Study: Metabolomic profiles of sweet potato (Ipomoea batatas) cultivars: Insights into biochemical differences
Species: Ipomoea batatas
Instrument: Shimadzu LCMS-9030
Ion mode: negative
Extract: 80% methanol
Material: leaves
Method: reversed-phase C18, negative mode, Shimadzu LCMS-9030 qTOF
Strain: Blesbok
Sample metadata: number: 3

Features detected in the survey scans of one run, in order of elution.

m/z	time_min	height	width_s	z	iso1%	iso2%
130.944	9.74	1.7e3	84	-	-	-
112.985	9.76	1.1e3	36	-	-	-
713.514	9.83	3.0e3	69	-	-	-
831.505	9.96	1.9e3	18	1	54	-
832.618	9.97	3.0e3	15	1	50	-
786.612	9.97	1.9e3	14	1	50	-
797.544	9.97	1.8e3	11	-	-	-
439.322	9.99	1.3e3	4	-	-	-
798.547	10.00	1.0e3	11	-	-	-
919.567	10.01	1.2e3	17	-	-	-
613.408	10.03	3.3e3	8	-	-	-
822.588	10.03	2.1e3	16	-	-	-
623.445	10.04	1.8e3	9	-	-	-
824.588	10.04	1.0e3	18	-	-	-
823.593	10.04	1.1e3	13	-	-	-
452.287	10.05	1.9e3	12	-	-	-
918.564	10.06	2.1e3	14	-	-	-
614.410	10.07	1.4e3	8	-	-	-
675.360	10.11	1.0e3	13	-	-	-
981.770	10.11	2.6e3	1	-	-	-
983.756	10.12	1.2e3	7	-	-	-
982.736	10.13	1.2e3	4	-	-	-
721.367	10.14	1.2e3	5	-	-	-
703.356	10.15	1.8e3	7	-	-	-
985.594	10.15	1.4e3	7	-	-	-
982.961	10.15	1.3e3	2	2	65	-
983.803	10.15	9.5e2	4	-	-	-
937.583	10.15	2.3e3	7	-	-	-
982.910	10.15	9.8e2	3	-	-	-
975.557	10.16	1.6e3	7	-	-	-
998.572	10.16	1.7e3	6	1	58	-
982.801	10.17	2.1e3	7	-	-	-
982.756	10.17	1.7e3	4	-	-	-
982.775	10.18	2.5e3	1	-	-	-
982.735	10.19	1.3e3	3	-	-	-
981.795	10.19	2.6e3	3	-	-	-
587.330	10.20	1.5e3	6	-	-	-
586.332	10.21	2.3e3	10	-	-	-
981.795	10.23	1.5e3	5	-	-	-
947.598	10.26	2.0e3	14	-	-	-
683.467	10.26	2.2e3	80	-	-	-
815.647	10.26	1.6e3	19	-	-	-
946.595	10.27	3.1e3	15	-	-	-
446.377	10.27	1.7e3	6	-	-	-
981.753	10.27	1.6e3	3	-	-	-
851.624	10.27	2.2e3	15	-	-	-
814.643	10.29	3.1e3	20	-	-	-
981.774	10.29	1.4e3	1	-	-	-
861.652	10.30	2.5e3	21	-	-	-
852.620	10.30	2.1e3	12	-	-	-
948.601	10.30	9.8e2	12	-	-	-
758.716	10.31	1.2e3	1	-	-	-
862.656	10.32	9.6e2	19	-	-	-
775.535	10.32	2.2e3	14	-	-	-
831.478	10.32	1.6e3	2	-	-	-
842.496	10.32	1.2e3	13	-	-	-
809.539	10.33	1.5e3	13	-	-	-
759.735	10.34	8.9e2	1	-	-	-
813.467	10.34	1.2e3	13	-	-	-
714.542	10.34	3.6e3	14	-	-	-
759.711	10.34	1.8e3	1	-	-	-
830.474	10.35	1.9e3	14	-	-	-
811.519	10.35	1.3e3	13	-	-	-
808.537	10.36	2.5e3	11	-	-	-
827.535	10.36	2.1e3	14	-	-	-
761.553	10.36	1.5e3	14	-	-	-
759.678	10.36	9.9e2	4	-	-	-
810.517	10.36	2.5e3	14	-	-	-
816.502	10.36	1.1e3	12	1	75	-
776.538	10.37	1.2e3	12	-	-	-
812.464	10.39	1.7e3	14	-	-	-
759.720	10.39	1.2e3	3	-	-	-
748.661	10.42	1.0e3	3	-	-	-
758.707	10.43	2.4e3	2	-	-	-
758.729	10.43	2.0e3	6	-	-	-
847.496	10.44	1.2e3	14	-	-	-
834.524	10.44	1.6e3	31	-	-	-
759.694	10.44	1.2e3	1	-	-	-
831.489	10.45	2.0e3	11	-	-	-
831.500	10.46	1.2e3	3	-	-	-
759.717	10.46	1.2e3	1	-	-	-
712.690	10.46	1.0e3	2	-	-	-
957.582	10.47	1.1e3	7	-	-	-
759.730	10.47	1.0e3	2	-	-	-
758.688	10.48	1.0e3	3	-	-	-
832.499	10.48	9.6e2	3	-	-	-
433.346	10.51	3.5e3	24	-	-	-
759.709	10.52	1.3e3	2	-	-	-
434.349	10.52	1.1e3	17	-	-	-
817.511	10.53	1.7e3	8	1	51	-
684.471	10.54	1.2e3	60	-	-	-
833.520	10.55	2.7e3	61	-	-	-
831.503	10.56	1.3e3	1	-	-	-
714.545	10.56	1.2e3	4	-	-	-
311.202	10.57	1.6e3	118	-	-	-
714.527	10.58	1.8e3	6	-	-	-
811.505	10.58	9.7e2	6	-	-	-
809.501	10.59	1.6e3	7	-	-	-
821.535	10.59	1.0e3	7	-	-	-
423.252	10.64	9.9e2	13	-	-	-
713.525	10.66	3.4e3	1	-	-	-
685.482	10.71	3.3e3	55	-	-	-
713.514	10.72	2.6e3	20	-	-	-
823.559	10.75	1.0e3	19	-	-	-
987.628	10.81	2.9e3	13	-	-	-
687.495	10.81	9.8e2	31	-	-	-
441.338	10.82	1.6e3	8	-	-	-
988.632	10.82	1.8e3	12	-	-	-
711.499	10.90	1.2e3	31	-	-	-
383.354	10.94	1.8e3	7	-	-	-
784.560	10.94	1.8e3	7	-	-	-
774.531	10.95	1.1e3	7	-	-	-
248.961	10.95	9.2e2	32	-	-	-
686.486	10.96	1.7e3	44	-	-	-
661.482	10.97	1.5e3	32	-	-	-
820.532	11.01	1.5e3	8	-	-	-
819.528	11.02	2.7e3	9	-	-	-
984.601	11.04	3.4e3	9	-	-	-
973.568	11.04	1.4e3	8	-	-	-
760.559	11.05	1.7e3	16	-	-	-
985.605	11.06	1.3e3	8	-	-	-
742.549	11.07	1.6e3	8	1	46	-
937.592	11.08	9.9e2	9	1	66	-
761.563	11.09	9.6e2	9	-	-	-
441.338	11.11	1.5e3	8	-	-	-
134.894	11.29	1.3e3	11	-	-	-
174.956	11.42	2.3e3	20	-	-	-
170.833	11.42	1.3e3	19	-	-	-
168.836	11.47	9.4e2	5	-	-	-
172.831	11.49	1.1e3	10	-	-	-
162.839	11.55	1.4e3	6	-	-	-
160.842	11.57	1.4e3	7	-	-	-
338.875	11.59	9.9e2	2	-	-	-
221.947	11.63	1.3e3	14	-	-	-
320.886	11.64	1.5e3	22	-	-	-
466.818	11.66	9.0e2	18	-	-	-
404.847	11.67	9.2e2	19	-	-	-
170.871	11.70	1.1e3	25	-	-	-
338.869	11.70	1.9e3	5	-	-	-
132.867	11.71	1.4e3	18	-	-	-
322.880	11.72	2.5e3	17	-	-	-
338.874	11.72	1.5e3	2	-	-	-
470.826	11.72	1.4e3	17	-	-	-
472.834	11.72	1.2e3	19	-	-	-
312.852	11.72	1.6e3	18	-	-	-
102.948	11.72	1.3e3	18	-	-	-
410.804	11.73	2.0e3	19	-	-	-
326.830	11.73	2.7e3	18	-	-	-
352.854	11.75	1.2e3	13	-	-	-
134.865	11.75	1.3e3	31	-	-	-
180.899	11.76	2.3e3	26	-	-	-
338.868	11.78	1.9e3	4	-	-	-
335.862	11.78	1.0e3	16	-	-	-
306.868	11.78	1.1e3	15	-	-	-
408.797	11.78	1.0e3	1	-	-	-
386.842	11.79	2.6e3	23	-	-	-
334.864	11.79	1.2e3	12	-	-	-
554.720	11.79	2.0e3	13	-	-	-
316.802	11.79	1.1e3	17	-	-	-
476.777	11.80	1.3e3	20	-	-	-
498.784	11.80	1.3e3	14	-	-	-
484.804	11.80	1.2e3	16	-	-	-
376.851	11.80	1.1e3	17	-	-	-
240.911	11.80	9.1e2	31	-	-	-
456.756	11.80	1.3e3	15	-	-	-
492.772	11.80	1.3e3	19	-	-	-
307.857	11.81	2.7e3	27	-	-	-
300.832	11.81	1.1e3	15	-	-	-
262.858	11.82	2.3e3	18	-	-	-
408.790	11.82	1.4e3	5	-	-	-
258.916	11.82	1.3e3	41	-	-	-
252.830	11.83	1.3e3	18	-	-	-
342.820	11.83	1.8e3	20	-	-	-
340.836	11.83	2.4e3	23	-	-	-
424.784	11.84	2.5e3	15	1	35	-
328.829	11.84	1.4e3	16	-	-	-
298.835	11.84	2.6e3	19	-	-	-
264.874	11.85	1.4e3	21	-	-	-
414.755	11.85	1.2e3	13	-	-	-
395.782	11.85	9.4e2	16	-	-	-
396.789	11.86	1.6e3	15	-	-	-
136.909	11.88	1.1e3	28	-	-	-
424.819	11.89	1.2e3	25	-	-	-
196.887	11.92	1.9e3	27	-	-	-
395.782	11.98	9.2e2	1	-	-	-
196.889	12.05	1.2e3	8	-	-	-
219.845	12.48	9.5e2	9	-	-	-
